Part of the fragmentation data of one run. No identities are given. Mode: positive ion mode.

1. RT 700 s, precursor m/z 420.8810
107.964 28
134.038 37
148.936 28
158.962 52
184.894 31
216.925 100
217.952 36
222.141 30
226.953 76
285.109 34
333.200 29
361.176 34
419.282 76
419.370 32

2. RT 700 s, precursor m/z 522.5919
153.164 16
158.964 10
209.074 12
226.960 16
243.939 12
249.227 12
252.967 13
265.173 12
289.149 11
319.226 14
335.238 11
373.950 13
409.219 11
522.600 100

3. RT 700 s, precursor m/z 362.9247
95.081 23
122.111 20
150.127 21
158.965 100
161.134 19
179.141 23
193.154 19
212.048 21
226.954 21
230.052 19
240.053 19
273.051 27
313.244 19
347.184 21

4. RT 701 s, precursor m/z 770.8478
158.966 15
200.952 16
226.953 100
227.953 21
228.955 10
279.022 10
294.938 25
295.942 12
310.938 11
362.927 30
363.926 15
430.914 27
431.914 10
631.783 10

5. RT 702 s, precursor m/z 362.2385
90.975 12
109.098 13
145.098 10
148.115 11
158.963 67
179.143 13
207.108 14
230.060 20
231.219 10
232.057 19
233.114 12
240.062 21
261.147 10
362.242 100

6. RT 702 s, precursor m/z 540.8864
129.006 17
135.003 17
197.980 16
200.953 100
201.948 16
226.944 14
282.289 15
321.255 14
338.176 15
368.176 14
371.122 15
411.145 15
474.319 16
539.367 17

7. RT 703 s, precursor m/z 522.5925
96.922 11
123.039 13
194.095 12
226.951 10
242.282 8
249.154 12
281.100 9
293.128 11
333.174 11
349.193 9
519.168 8
520.289 12
520.389 9
522.594 100

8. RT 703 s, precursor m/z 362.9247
90.975 53
123.079 24
148.113 23
158.967 83
180.140 22
226.951 52
229.093 29
230.058 100
231.064 47
232.056 48
240.066 32
242.051 29
303.189 25
345.232 26

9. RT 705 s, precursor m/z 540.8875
135.003 17
136.006 11
197.976 8
200.952 100
201.123 8
203.995 9
226.961 15
227.965 9
245.040 8
253.872 8
254.288 9
294.937 8
499.328 8
538.589 8

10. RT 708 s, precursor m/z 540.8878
107.964 10
135.005 20
137.057 9
197.965 8
200.951 100
201.958 14
203.060 12
226.951 13
271.038 9
271.205 12
311.092 13
312.962 9
442.753 14
521.396 9

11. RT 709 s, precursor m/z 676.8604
158.968 11
197.982 9
200.953 100
218.925 9
226.951 14
268.936 16
270.980 21
336.924 51
340.041 11
404.918 29
405.053 11
424.220 10
447.896 9
505.259 10

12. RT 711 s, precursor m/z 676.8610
200.950 32
226.955 30
268.958 29
270.983 25
274.150 15
293.888 13
294.940 16
336.927 100
352.929 13
364.926 14
404.915 29
472.905 27
498.914 15
581.919 16

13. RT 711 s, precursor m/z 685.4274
158.966 4
200.949 6
216.921 10
218.918 4
226.948 14
243.939 5
343.065 5
393.293 5
411.302 5
482.843 4
503.141 5
613.572 4
648.808 4
685.437 100

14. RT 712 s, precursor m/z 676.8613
135.056 16
200.952 41
226.950 35
270.983 16
294.936 20
333.941 14
336.929 100
337.939 16
397.190 17
404.913 89
405.895 14
406.947 14
472.907 24
564.136 16

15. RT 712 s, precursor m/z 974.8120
200.953 20
226.951 100
294.936 35
310.128 21
352.903 20
362.923 25
430.912 71
431.924 43
498.893 38
540.889 25
566.883 56
569.053 21
634.869 41
701.449 21

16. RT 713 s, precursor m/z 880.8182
217.104 100
218.105 9
226.953 21
362.922 9
446.917 8
472.892 9
540.897 10
551.287 9
556.873 9
608.878 13
609.880 10
676.865 9
685.436 9
877.734 9

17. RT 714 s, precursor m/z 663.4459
158.961 16
200.952 13
226.954 34
355.078 14
489.292 16
495.267 41
496.265 19
551.326 100
551.389 13
552.335 17
607.392 65
608.388 24
609.383 19
663.450 33

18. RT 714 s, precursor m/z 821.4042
155.152 15
158.972 15
161.109 16
226.949 39
243.941 18
352.909 18
362.917 14
430.915 16
472.915 15
551.361 17
556.851 16
601.051 16
685.435 100
686.436 48

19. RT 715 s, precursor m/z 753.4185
158.963 19
211.035 8
226.954 23
276.868 8
333.940 9
336.925 9
379.123 11
446.904 9
464.898 8
634.330 10
685.436 100
686.434 18
709.363 13
710.385 18

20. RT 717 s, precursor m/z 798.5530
121.089 11
134.100 14
136.111 100
136.141 25
137.117 25
226.950 42
258.916 11
329.916 10
334.846 15
354.744 11
362.920 11
453.165 11
624.862 10
738.682 10

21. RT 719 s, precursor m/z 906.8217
158.965 23
226.949 100
294.938 18
295.937 12
362.924 64
394.884 14
430.913 85
437.013 13
447.905 12
498.901 36
566.879 15
634.881 21
812.609 12
903.781 17

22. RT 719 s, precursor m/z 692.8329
158.966 42
200.950 62
216.924 31
217.942 13
218.925 23
226.948 100
259.938 14
285.934 14
292.153 16
294.940 23
612.831 14
613.866 17
627.566 15
690.171 16

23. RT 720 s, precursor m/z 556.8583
135.000 13
150.124 26
158.965 38
200.952 25
201.950 13
216.921 100
217.945 22
226.953 32
284.912 14
286.116 12
375.269 12
423.187 11
554.383 14
555.269 12

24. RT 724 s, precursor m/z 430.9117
90.978 26
150.130 12
158.964 100
179.124 11
226.949 45
228.954 12
233.077 11
245.074 13
265.143 10
311.295 10
312.167 9
312.293 10
343.175 9
345.132 10

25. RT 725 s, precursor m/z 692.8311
158.964 49
200.954 31
216.917 34
217.933 19
218.918 26
226.949 100
242.922 18
265.963 30
284.905 22
336.920 55
346.882 19
352.905 53
361.087 18
495.845 17

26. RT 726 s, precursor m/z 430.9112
78.933 12
90.978 10
150.129 12
158.965 100
160.964 12
215.038 11
226.951 38
227.959 9
269.079 10
273.066 8
274.143 10
311.295 11
393.296 11
429.326 11

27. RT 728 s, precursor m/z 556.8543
135.003 16
158.963 100
193.081 16
200.950 66
201.049 19
208.895 17
216.920 59
226.950 52
230.929 18
252.159 24
293.172 16
296.987 17
402.107 19
554.360 19

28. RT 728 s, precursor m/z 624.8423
158.963 18
200.953 48
201.954 24
216.923 58
218.919 20
226.949 100
227.959 27
257.934 22
284.918 19
285.007 18
336.931 17
352.904 21
393.332 17
436.199 21

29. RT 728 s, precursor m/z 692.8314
158.964 26
200.952 62
216.923 17
217.947 14
226.951 100
265.965 17
284.908 25
294.936 16
336.935 17
352.894 19
354.907 21
409.898 15
473.390 15
629.403 15

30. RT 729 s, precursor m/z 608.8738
151.133 9
158.965 16
192.043 10
199.016 9
200.951 100
201.951 12
202.958 9
226.948 12
303.234 8
336.931 30
343.127 9
377.942 9
423.237 9
605.421 9

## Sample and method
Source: Acropora yongei
Mass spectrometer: maXis
Run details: extract: 70% methanol; method: C18 UPLC, positive ESI, maXis Q-TOF; material: coral tissue extract
Data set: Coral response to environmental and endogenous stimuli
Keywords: coral, bleaching, growth, ontogeny
